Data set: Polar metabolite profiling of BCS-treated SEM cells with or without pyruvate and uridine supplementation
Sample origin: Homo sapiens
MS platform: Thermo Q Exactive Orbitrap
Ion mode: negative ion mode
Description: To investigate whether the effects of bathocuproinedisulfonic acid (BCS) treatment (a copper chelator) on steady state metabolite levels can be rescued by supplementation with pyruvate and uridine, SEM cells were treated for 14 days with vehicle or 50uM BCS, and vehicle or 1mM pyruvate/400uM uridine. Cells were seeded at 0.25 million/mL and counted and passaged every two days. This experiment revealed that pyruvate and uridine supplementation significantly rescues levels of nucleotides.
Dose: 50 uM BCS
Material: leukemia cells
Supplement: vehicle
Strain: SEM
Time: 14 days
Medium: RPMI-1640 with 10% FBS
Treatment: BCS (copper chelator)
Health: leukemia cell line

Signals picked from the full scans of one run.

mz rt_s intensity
220.919 1078 1.2e5
374.889 1078 9.7e4
313.918 1078 9.6e4
378.886 1078 9.6e4
163.994 1078 8.9e4
399.883 1078 8.4e4
96.988 1080 1.2e6
189.943 1080 9.0e5
190.943 1080 5.4e5
392.855 1080 3.7e5
454.351 1080 2.7e5
134.973 1080 2.2e5
228.841 1080 1.9e5
692.786 1080 1.7e5
832.744 1080 1.6e5
73.978 1080 1.5e5
129.031 1080 1.2e5
122.931 1080 1.2e5
498.819 1080 1.1e5
253.927 1080 9.4e4
87.974 1080 8.3e4
295.040 1080 8.1e4
469.855 1080 7.7e4
70.312 1080 7.6e4
402.372 1080 7.1e4
315.902 1080 6.1e4
697.108 1081 6.4e4
202.953 1081 1.3e6
190.955 1081 1.1e6
296.920 1081 1.0e6
336.900 1081 9.9e5
970.688 1081 6.0e5
633.297 1081 5.6e5
845.230 1081 5.4e5
614.804 1081 4.5e5
759.766 1081 3.5e5
400.895 1081 3.3e5
673.799 1081 3.0e5
865.730 1081 2.9e5
176.976 1081 2.7e5
580.313 1081 2.2e5
931.194 1081 2.0e5
720.769 1081 1.8e5
699.777 1081 1.7e5
257.922 1081 1.6e5
230.947 1081 1.6e5
646.790 1081 1.5e5
394.852 1081 1.5e5
185.976 1081 1.4e5
648.120 1081 1.4e5
694.804 1081 1.2e5
85.752 1081 1.2e5
70.313 1081 1.2e5
527.330 1081 1.1e5
93.861 1081 1.0e5
478.857 1081 9.2e4
73.727 1081 8.8e4
114.020 1081 8.8e4
348.911 1081 7.5e4
460.825 1081 6.0e4
82.975 1083 9.0e5
789.408 1083 8.4e5
522.863 1083 8.1e5
666.282 1083 7.8e5
277.925 1083 6.4e5
468.855 1083 5.5e5
983.678 1083 5.3e5
792.245 1083 5.1e5
295.405 1083 4.6e5
683.443 1083 4.6e5
124.972 1083 3.4e5
898.210 1083 2.9e5
124.001 1083 2.7e5
156.955 1083 2.3e5
574.821 1083 2.2e5
812.748 1083 2.1e5
372.894 1083 1.9e5
246.942 1083 1.9e5
82.973 1083 1.7e5
779.763 1083 1.5e5
885.729 1083 1.5e5
237.932 1083 1.5e5
984.179 1083 1.4e5
218.968 1083 1.3e5
363.887 1083 1.3e5
87.974 1083 1.3e5
412.886 1083 1.1e5
400.655 1083 1.1e5
661.450 1083 1.1e5
100.219 1083 1.1e5
249.171 1083 1.0e5
72.535 1083 9.0e4
350.929 1083 7.9e4
352.945 1083 7.8e4
540.820 1084 6.7e4
908.711 1084 1.2e6
864.724 1084 1.0e6
895.373 1084 7.9e5
950.693 1084 6.5e5
767.418 1084 6.2e5
